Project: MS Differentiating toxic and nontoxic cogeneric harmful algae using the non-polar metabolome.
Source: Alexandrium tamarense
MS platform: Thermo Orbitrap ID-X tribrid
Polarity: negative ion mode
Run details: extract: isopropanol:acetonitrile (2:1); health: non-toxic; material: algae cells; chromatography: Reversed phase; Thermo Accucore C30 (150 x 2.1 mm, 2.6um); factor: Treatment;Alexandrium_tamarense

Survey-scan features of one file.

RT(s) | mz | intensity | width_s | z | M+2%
172 | 788.486 | 4.4e5 | 4 | 1 | -
172 | 806.916 | 3.4e5 | 6 | - | -
172 | 820.123 | 3.4e5 | 6 | - | -
172 | 641.417 | 1.8e5 | 3 | - | -
172 | 821.138 | 1.7e5 | 5 | - | -
172 | 826.377 | 1.5e5 | 4 | - | -
172 | 1726.041 | 4.9e5 | 3 | 1 | 80
172 | 994.539 | 4.0e5 | 6 | 1 | -
172 | 767.460 | 2.7e5 | 5 | 1 | -
172 | 1686.757 | 1.4e5 | 3 | - | -
173 | 957.559 | 4.8e5 | 5 | 1 | -
173 | 1571.934 | 3.4e5 | 4 | 1 | -
173 | 1916.125 | 2.8e5 | 5 | 1 | 77
173 | 275.202 | 2.7e5 | 6 | - | -
173 | 203.497 | 2.0e5 | 4 | - | -
173 | 459.327 | 1.7e5 | 6 | - | -
173 | 789.478 | 1.2e5 | 4 | - | -
173 | 732.527 | 1.1e5 | 4 | - | -
173 | 801.861 | 1.1e5 | 3 | - | -
173 | 505.333 | 1.1e5 | 7 | - | -
173 | 723.436 | 4.9e5 | 4 | - | -
173 | 958.563 | 4.8e5 | 3 | - | -
173 | 1535.953 | 4.7e5 | 4 | 1 | 83
173 | 861.482 | 2.9e5 | 5 | - | -
173 | 839.564 | 2.6e5 | 6 | 1 | -
173 | 1850.536 | 1.4e5 | 12 | - | -
174 | 911.499 | 6.3e5 | 4 | 1 | -
174 | 993.536 | 6.1e5 | 5 | - | -
174 | 173.435 | 4.4e5 | 4 | - | -
174 | 663.365 | 4.2e5 | 3 | - | -
174 | 727.454 | 4.1e5 | 6 | - | -
174 | 590.446 | 3.6e5 | 4 | 1 | -
174 | 762.517 | 2.1e5 | 4 | - | -
174 | 825.479 | 2.1e5 | 3 | - | -
174 | 800.882 | 1.5e5 | 5 | - | -
174 | 1117.542 | 1.4e5 | 7 | - | -
174 | 963.471 | 1.4e5 | 6 | - | -
174 | 1071.552 | 6.6e5 | 7 | 1 | -
174 | 761.488 | 5.4e5 | 4 | 1 | -
174 | 665.381 | 5.3e5 | 3 | - | -
174 | 724.501 | 4.2e5 | 3 | 1 | -
174 | 925.463 | 3.0e5 | 5 | 1 | -
174 | 841.474 | 2.3e5 | 3 | - | -
174 | 1037.240 | 2.1e5 | 3 | - | -
174 | 158.975 | 2.0e5 | 2 | - | -
174 | 807.908 | 1.9e5 | 4 | - | -
174 | 913.404 | 1.6e5 | 2 | - | -
174 | 855.491 | 1.2e5 | 4 | - | -
175 | 680.511 | 5.0e5 | 4 | 1 | -
175 | 739.479 | 4.1e5 | 5 | 1 | -
175 | 443.248 | 2.6e5 | 6 | - | -
175 | 844.511 | 1.4e5 | 3 | - | -
175 | 1151.705 | 1.3e5 | 2 | 1 | -
175 | 789.537 | 1.1e5 | 3 | - | -
175 | 803.198 | 5.3e5 | 4 | 1 | 32
175 | 1027.565 | 4.7e5 | 3 | 1 | -
175 | 723.484 | 4.5e5 | 4 | - | -
175 | 669.437 | 4.2e5 | 3 | 1 | -
175 | 679.396 | 3.9e5 | 3 | - | -
175 | 639.448 | 2.5e5 | 4 | 1 | -
175 | 239.060 | 2.1e5 | 3 | - | -
175 | 834.488 | 1.7e5 | 2 | - | -
175 | 1748.045 | 1.5e5 | 2 | - | -
176 | 950.600 | 4.6e5 | 3 | 1 | -
176 | 678.495 | 3.2e5 | 4 | 1 | -
176 | 747.485 | 2.8e5 | 5 | - | -
176 | 1633.045 | 2.7e5 | 3 | 1 | -
176 | 889.536 | 1.8e5 | 4 | - | -
176 | 1032.545 | 1.6e5 | 4 | 1 | -
176 | 785.485 | 1.5e5 | 3 | - | -
176 | 833.485 | 1.2e5 | 2 | - | -
176 | 1112.923 | 1.1e5 | 5 | - | -
176 | 898.627 | 1.7e5 | 4 | 1 | -
176 | 1417.724 | 1.4e5 | 3 | 1 | -
176 | 1047.552 | 1.4e5 | 3 | - | -
176 | 345.104 | 1.2e5 | 9 | - | -
176 | 601.387 | 1.2e5 | 2 | - | -
177 | 772.491 | 1.7e5 | 3 | - | -
177 | 778.457 | 1.6e5 | 3 | - | -
177 | 523.474 | 1.0e5 | 7 | - | -
178 | 895.590 | 4.1e5 | 4 | 1 | 15
178 | 711.423 | 3.6e5 | 5 | - | -
178 | 403.346 | 3.5e5 | 3 | - | -
178 | 781.752 | 3.1e5 | 3 | 1 | -
178 | 481.363 | 2.8e5 | 2 | 1 | -
178 | 527.353 | 2.8e5 | 3 | 1 | -
178 | 887.499 | 2.3e5 | 5 | 1 | -
178 | 299.099 | 2.2e5 | 7 | - | -
178 | 462.359 | 1.9e5 | 7 | 1 | -
178 | 259.002 | 1.7e5 | 3 | - | -
178 | 1002.689 | 1.7e5 | 4 | 1 | -
178 | 159.975 | 1.6e5 | 3 | - | -
178 | 876.563 | 1.6e5 | 3 | 1 | -
178 | 770.543 | 1.4e5 | 3 | 1 | -
178 | 355.285 | 1.3e5 | 3 | - | -
178 | 341.004 | 1.2e5 | 4 | - | -
178 | 373.010 | 1.2e5 | 6 | - | -
178 | 1162.919 | 1.1e5 | 7 | - | -
178 | 405.017 | 1.1e5 | 4 | - | -
178 | 1016.551 | 1.1e5 | 4 | 1 | -
178 | 655.413 | 1.1e5 | 4 | - | -
178 | 764.532 | 6.0e5 | 3 | 1 | -
178 | 806.564 | 5.1e5 | 3 | 1 | -
178 | 883.483 | 4.4e5 | 3 | - | -
178 | 465.432 | 3.7e5 | 4 | 1 | -
178 | 623.453 | 3.5e5 | 3 | 1 | -
178 | 664.479 | 2.1e5 | 4 | 1 | -
178 | 837.585 | 2.0e5 | 4 | - | -
178 | 677.381 | 1.9e5 | 3 | - | -
178 | 877.588 | 1.7e5 | 4 | - | -
178 | 323.013 | 1.2e5 | 4 | - | -
178 | 1209.660 | 1.0e5 | 4 | 1 | -
178 | 732.465 | 9.8e4 | 5 | - | -
178 | 794.488 | 9.7e4 | 5 | - | -
179 | 667.396 | 2.3e5 | 4 | - | -
179 | 769.465 | 1.8e5 | 3 | 1 | -
179 | 789.480 | 1.2e5 | 6 | 1 | -
179 | 1050.689 | 1.2e5 | 3 | 1 | -
179 | 291.008 | 1.2e5 | 30 | - | -
179 | 814.548 | 4.0e5 | 4 | 1 | 16
179 | 827.496 | 3.5e5 | 4 | 1 | -
179 | 696.505 | 3.0e5 | 4 | 1 | -
179 | 1609.991 | 2.8e5 | 3 | 1 | -
179 | 495.443 | 1.3e5 | 5 | - | -
180 | 793.490 | 3.2e5 | 3 | 1 | -
180 | 856.485 | 2.9e5 | 4 | 1 | -
180 | 668.511 | 1.4e5 | 4 | - | -
180 | 775.428 | 1.2e5 | 4 | - | -
180 | 862.596 | 1.1e5 | 6 | - | -
180 | 796.559 | 2.9e5 | 5 | 1 | -
180 | 301.217 | 1.9e5 | 4 | - | -
180 | 705.429 | 1.6e5 | 6 | - | -
180 | 618.458 | 1.5e5 | 4 | - | -
180 | 883.627 | 1.4e5 | 4 | 1 | -
180 | 832.615 | 1.3e5 | 4 | - | -
180 | 846.461 | 1.3e5 | 4 | - | -
180 | 231.932 | 1.2e5 | 6 | - | -
180 | 706.433 | 1.2e5 | 3 | - | -
180 | 1701.982 | 1.1e5 | 3 | - | -
180 | 1607.978 | 1.0e5 | 3 | 1 | -
180 | 826.534 | 1.0e5 | 3 | - | -
181 | 346.177 | 3.2e5 | 4 | - | -
181 | 1052.536 | 2.7e5 | 4 | 1 | -
181 | 926.601 | 2.2e5 | 5 | - | -
181 | 776.532 | 1.9e5 | 4 | - | -
181 | 1588.989 | 1.3e5 | 2 | - | -
181 | 1068.531 | 1.1e5 | 3 | 1 | -
181 | 170.833 | 1.1e5 | 3 | - | -
181 | 940.513 | 5.1e5 | 4 | 1 | 18
181 | 828.518 | 3.0e5 | 4 | 1 | -
181 | 695.510 | 1.4e5 | 5 | - | -
181 | 1776.006 | 1.4e5 | 2 | - | -
181 | 905.471 | 1.3e5 | 5 | - | -
181 | 865.491 | 1.2e5 | 4 | 1 | 80
181 | 535.474 | 1.2e5 | 6 | - | -
182 | 671.428 | 1.5e5 | 7 | 1 | -
182 | 929.549 | 1.1e5 | 3 | - | -
183 | 517.267 | 3.6e5 | 3 | - | -
183 | 689.463 | 3.6e5 | 6 | 1 | -
183 | 1771.113 | 2.8e5 | 3 | 1 | 54
183 | 702.444 | 2.2e5 | 3 | 1 | -
183 | 735.469 | 2.1e5 | 4 | - | -
183 | 1005.503 | 1.6e5 | 4 | 1 | -
183 | 771.484 | 1.4e5 | 3 | - | -
183 | 1312.910 | 1.0e5 | 16 | - | -
183 | 601.029 | 9.6e4 | 3 | - | -
183 | 1051.256 | 3.7e5 | 3 | 1 | -
183 | 1686.081 | 1.6e5 | 2 | - | -
183 | 966.587 | 1.4e5 | 3 | - | -
183 | 1765.952 | 1.1e5 | 7 | - | -
184 | 846.573 | 6.0e5 | 4 | 1 | 16
184 | 1044.604 | 1.7e5 | 3 | 1 | -
184 | 831.528 | 1.2e5 | 3 | - | -
184 | 897.570 | 1.2e5 | 7 | - | -
184 | 1362.906 | 1.1e5 | 8 | - | -
184 | 931.689 | 2.2e5 | 4 | 1 | -
184 | 859.546 | 1.3e5 | 5 | 1 | -
184 | 323.013 | 1.1e5 | 7 | - | -
184 | 883.522 | 1.0e5 | 4 | - | -
184 | 569.022 | 9.7e4 | 22 | - | -
184 | 573.319 | 9.6e4 | 2 | - | -
185 | 883.483 | 4.6e5 | 3 | 1 | 17
185 | 781.478 | 4.1e5 | 4 | 1 | -
185 | 832.513 | 4.1e5 | 3 | 1 | -
185 | 764.436 | 3.9e5 | 4 | 1 | 30
185 | 791.496 | 3.5e5 | 4 | 1 | -
185 | 1212.916 | 2.0e5 | 9 | 1 | -
185 | 785.485 | 2.0e5 | 4 | 1 | -
185 | 958.567 | 1.8e5 | 3 | - | -
185 | 683.428 | 1.6e5 | 3 | - | -
185 | 1062.926 | 1.5e5 | 9 | - | -
185 | 695.428 | 1.4e5 | 3 | - | -
185 | 823.570 | 1.3e5 | 4 | - | -
185 | 727.454 | 1.2e5 | 3 | - | -
185 | 621.391 | 1.1e5 | 2 | - | -
185 | 880.550 | 1.1e5 | 3 | - | -
185 | 604.461 | 9.9e4 | 4 | - | -
185 | 705.499 | 1.6e5 | 7 | - | -
185 | 814.530 | 1.3e5 | 3 | - | -
185 | 832.476 | 1.2e5 | 4 | - | -
185 | 770.439 | 1.1e5 | 2 | - | -
185 | 668.466 | 1.1e5 | 2 | - | -
185 | 667.397 | 1.0e5 | 3 | - | -
185 | 681.412 | 1.0e5 | 4 | - | -
185 | 985.482 | 9.8e4 | 2 | - | -
185 | 1592.124 | 9.8e4 | 2 | - | -
185 | 401.005 | 9.6e4 | 7 | - | -
185 | 387.026 | 9.5e4 | 6 | - | -
186 | 1000.556 | 2.9e5 | 6 | 1 | -
186 | 1687.093 | 2.4e5 | 4 | 1 | 52
186 | 792.473 | 2.3e5 | 3 | - | -
186 | 673.409 | 1.8e5 | 4 | - | -
186 | 927.617 | 1.6e5 | 3 | - | -
186 | 771.444 | 1.5e5 | 4 | - | -
186 | 772.455 | 1.5e5 | 4 | 1 | -
186 | 502.355 | 1.5e5 | 4 | - | -
186 | 1774.132 | 1.4e5 | 3 | - | -
186 | 1016.551 | 1.4e5 | 4 | 1 | -
186 | 929.473 | 1.2e5 | 3 | 1 | -
186 | 805.467 | 1.1e5 | 3 | - | -
186 | 800.450 | 1.1e5 | 2 | - | -
186 | 337.029 | 1.0e5 | 22 | - | -
186 | 951.550 | 1.0e5 | 4 | - | -
186 | 760.454 | 4.8e5 | 3 | 1 | 16
186 | 669.404 | 3.6e5 | 4 | 1 | -
186 | 1136.634 | 2.3e5 | 4 | 1 | -
186 | 953.494 | 2.1e5 | 3 | - | -
186 | 855.595 | 1.7e5 | 4 | - | -
186 | 1612.005 | 1.7e5 | 4 | 1 | -
186 | 834.606 | 1.5e5 | 4 | - | -
186 | 848.504 | 1.5e5 | 6 | - | -
186 | 786.471 | 1.4e5 | 3 | - | -
186 | 1891.133 | 1.3e5 | 2 | - | -
186 | 736.514 | 1.1e5 | 3 | - | -
186 | 1594.021 | 9.9e4 | 2 | - | -
187 | 969.524 | 3.8e5 | 4 | 1 | 37
187 | 896.517 | 3.7e5 | 3 | 1 | -
187 | 795.506 | 2.4e5 | 3 | - | -
187 | 744.460 | 2.0e5 | 3 | - | -
187 | 355.019 | 1.2e5 | 9 | - | -
187 | 674.472 | 1.1e5 | 9 | - | -
187 | 965.528 | 1.0e5 | 5 | 1 | -
188 | 1253.773 | 4.8e5 | 4 | 1 | 37
188 | 704.495 | 3.9e5 | 6 | - | -
188 | 471.400 | 3.3e5 | 3 | 1 | -
188 | 283.265 | 2.6e5 | 4 | - | -
188 | 987.534 | 2.1e5 | 4 | 1 | -
188 | 655.421 | 1.9e5 | 3 | 1 | -
188 | 740.458 | 1.5e5 | 2 | - | -
188 | 1003.530 | 1.4e5 | 4 | 1 | -
188 | 1706.011 | 1.2e5 | 3 | - | -
188 | 868.511 | 1.0e5 | 3 | 1 | -
188 | 991.502 | 9.9e4 | 3 | - | -
188 | 1663.094 | 2.7e5 | 3 | 1 | 47
188 | 897.643 | 2.2e5 | 6 | 1 | -
188 | 973.512 | 1.5e5 | 3 | - | -
188 | 276.992 | 1.1e5 | 3 | - | -
188 | 830.498 | 9.9e4 | 4 | - | -
188 | 700.493 | 9.7e4 | 7 | - | -
189 | 593.405 | 6.1e5 | 4 | 1 | -
189 | 829.512 | 1.7e5 | 4 | 1 | -
189 | 1609.996 | 1.6e5 | 3 | 1 | -
189 | 750.514 | 1.5e5 | 3 | - | -
189 | 776.486 | 1.2e5 | 4 | - | -
189 | 1265.983 | 1.1e5 | 20 | - | -
189 | 697.545 | 1.0e5 | 6 | - | -
189 | 741.472 | 2.3e5 | 4 | 1 | -
189 | 877.513 | 1.1e5 | 3 | - | -
190 | 1559.981 | 5.7e5 | 3 | 1 | 60
190 | 703.456 | 1.1e5 | 4 | - | -
190 | 768.527 | 4.7e5 | 5 | 1 | -
190 | 409.311 | 4.0e5 | 3 | - | -
190 | 615.463 | 3.6e5 | 4 | 1 | -
190 | 1055.595 | 2.8e5 | 5 | 1 | -
190 | 680.511 | 2.7e5 | 3 | 1 | -
190 | 789.495 | 2.2e5 | 2 | 1 | -
190 | 885.537 | 2.1e5 | 3 | - | -
190 | 673.468 | 2.0e5 | 9 | - | -
190 | 595.411 | 1.9e5 | 3 | - | -
190 | 1595.055 | 1.9e5 | 2 | 1 | -
190 | 1253.824 | 1.8e5 | 2 | 1 | -
190 | 696.542 | 1.8e5 | 4 | - | -
190 | 986.521 | 1.7e5 | 3 | - | -
190 | 1131.667 | 1.5e5 | 4 | 1 | -
190 | 965.564 | 1.1e5 | 3 | - | -
190 | 914.579 | 1.1e5 | 3 | - | -
190 | 603.405 | 9.9e4 | 2 | - | -
190 | 1585.048 | 9.8e4 | 2 | 1 | 101
191 | 950.529 | 6.3e5 | 3 | 1 | -
191 | 879.503 | 4.6e5 | 3 | 1 | 13
191 | 831.455 | 4.3e5 | 3 | 1 | -
191 | 1527.943 | 3.9e5 | 3 | 1 | 41
191 | 619.436 | 2.4e5 | 3 | 1 | -
191 | 769.464 | 2.3e5 | 5 | - | -
191 | 692.422 | 2.0e5 | 3 | - | -
191 | 299.099 | 2.0e5 | 3 | - | -
191 | 410.315 | 1.9e5 | 3 | - | -
191 | 911.586 | 1.9e5 | 3 | 1 | -
191 | 767.469 | 1.8e5 | 3 | - | -
191 | 1365.976 | 1.8e5 | 18 | - | -
191 | 985.519 | 1.7e5 | 4 | - | -
191 | 231.932 | 1.5e5 | 4 | - | -
191 | 711.505 | 1.5e5 | 4 | 1 | -
191 | 485.433 | 1.5e5 | 6 | - | -
191 | 728.460 | 1.2e5 | 3 | - | -
191 | 915.583 | 1.1e5 | 3 | - | -
191 | 423.007 | 1.0e5 | 19 | - | -
191 | 1577.960 | 9.9e4 | 2 | 1 | -
191 | 974.637 | 9.7e4 | 7 | 1 | -
191 | 887.532 | 5.6e5 | 4 | 1 | 18
191 | 839.564 | 3.9e5 | 6 | 1 | -
191 | 1614.024 | 2.1e5 | 3 | - | -
191 | 666.495 | 1.6e5 | 4 | - | -
192 | 1143.633 | 5.6e5 | 3 | 1 | 27
192 | 807.483 | 4.0e5 | 3 | 1 | 39
192 | 1590.024 | 2.7e5 | 2 | 1 | 66
192 | 669.452 | 2.7e5 | 3 | 1 | -
192 | 858.574 | 2.0e5 | 3 | 1 | -
192 | 931.489 | 1.9e5 | 2 | - | -
192 | 874.606 | 1.2e5 | 4 | 1 | -
193 | 885.499 | 6.6e5 | 3 | 1 | 18
193 | 1635.065 | 3.9e5 | 3 | 1 | 78
193 | 239.060 | 1.8e5 | 4 | - | -
193 | 975.533 | 5.9e5 | 2 | - | -
194 | 856.558 | 1.2e5 | 3 | - | -
194 | 788.486 | 3.9e5 | 4 | 1 | -
194 | 1065.271 | 3.0e5 | 4 | 1 | -
194 | 1915.199 | 1.1e5 | 4 | 1 | -
194 | 721.469 | 1.1e5 | 3 | - | -
194 | 857.561 | 1.1e5 | 6 | 1 | -
194 | 869.612 | 1.1e5 | 4 | - | -
194 | 857.576 | 9.6e4 | 4 | - | -
195 | 984.583 | 5.2e5 | 4 | 1 | 24
195 | 832.512 | 1.9e5 | 4 | 1 | -
195 | 565.520 | 1.3e5 | 4 | - | -
195 | 1709.112 | 1.3e5 | 2 | 1 | 67
195 | 1803.162 | 1.1e5 | 2 | 1 | -
196 | 818.496 | 2.4e5 | 2 | 1 | -
196 | 1034.525 | 1.7e5 | 3 | 1 | -
196 | 756.537 | 2.1e5 | 4 | 1 | -
197 | 757.533 | 1.5e5 | 4 | - | -
197 | 772.491 | 1.3e5 | 3 | - | -
197 | 791.488 | 2.2e5 | 6 | 1 | -
198 | 790.548 | 1.7e5 | 4 | 1 | -
198 | 609.427 | 1.1e5 | 6 | 1 | -
198 | 809.963 | 9.7e4 | 4 | - | -
199 | 1422.994 | 3.4e5 | 4 | 1 | 49
199 | 756.542 | 2.6e5 | 4 | 1 | 17
199 | 756.526 | 1.5e5 | 4 | - | -
199 | 753.471 | 1.1e5 | 7 | - | -
199 | 716.532 | 5.7e5 | 4 | 1 | -
199 | 1639.094 | 1.7e5 | 4 | 1 | -
199 | 651.426 | 1.4e5 | 4 | - | -
199 | 391.001 | 1.3e5 | 9 | - | -
199 | 650.500 | 1.1e5 | 4 | - | -
199 | 691.455 | 1.0e5 | 5 | - | -
200 | 811.465 | 6.4e5 | 3 | 1 | -
200 | 814.484 | 4.3e5 | 2 | - | -
200 | 839.496 | 4.0e5 | 2 | 1 | -
200 | 1003.564 | 2.7e5 | 3 | - | -
200 | 975.533 | 2.6e5 | 3 | 1 | -
200 | 735.500 | 1.5e5 | 3 | 1 | -
200 | 789.483 | 4.6e5 | 4 | 1 | -
200 | 1656.117 | 1.2e5 | 3 | 1 | 60
200 | 549.433 | 1.1e5 | 3 | - | -
201 | 853.580 | 6.3e5 | 4 | 1 | 15
201 | 680.511 | 5.4e5 | 4 | 1 | -
201 | 779.487 | 2.5e5 | 4 | - | -
201 | 695.434 | 2.4e5 | 4 | 1 | -
201 | 860.590 | 1.7e5 | 4 | - | -
201 | 1539.061 | 1.4e5 | 4 | 1 | 46
201 | 760.559 | 1.1e5 | 5 | 1 | -
201 | 664.516 | 1.0e5 | 4 | - | -
201 | 887.531 | 9.9e4 | 4 | 1 | -
201 | 646.490 | 5.0e5 | 4 | 1 | -
201 | 1030.567 | 1.8e5 | 3 | 1 | -
201 | 835.483 | 1.5e5 | 3 | - | -
201 | 999.535 | 1.5e5 | 6 | - | -
201 | 1587.063 | 1.4e5 | 2 | - | -
201 | 625.422 | 1.4e5 | 4 | 1 | -
201 | 821.553 | 1.0e5 | 3 | - | -
202 | 955.564 | 4.2e5 | 5 | 1 | 19
202 | 1559.066 | 3.9e5 | 3 | 1 | 50
202 | 601.029 | 1.0e5 | 7 | - | -
202 | 551.033 | 9.5e4 | 11 | - | -
202 | 985.519 | 2.8e5 | 7 | 1 | -
202 | 1001.514 | 2.5e5 | 5 | 1 | -
202 | 1509.998 | 1.0e5 | 2 | 1 | -
202 | 755.487 | 9.8e4 | 3 | - | -
203 | 981.580 | 4.8e5 | 4 | 1 | 23
203 | 515.426 | 2.2e5 | 4 | 1 | -
203 | 667.479 | 2.0e5 | 5 | 1 | -
203 | 880.595 | 1.2e5 | 4 | 1 | -
203 | 965.529 | 1.1e5 | 4 | - | -
203 | 1000.538 | 1.1e5 | 6 | - | -
204 | 1095.633 | 6.4e5 | 4 | 1 | 23
204 | 823.477 | 2.9e5 | 4 | 1 | 20
204 | 231.932 | 1.9e5 | 12 | - | -
204 | 569.421 | 1.4e5 | 3 | - | -
204 | 818.514 | 1.3e5 | 3 | - | -
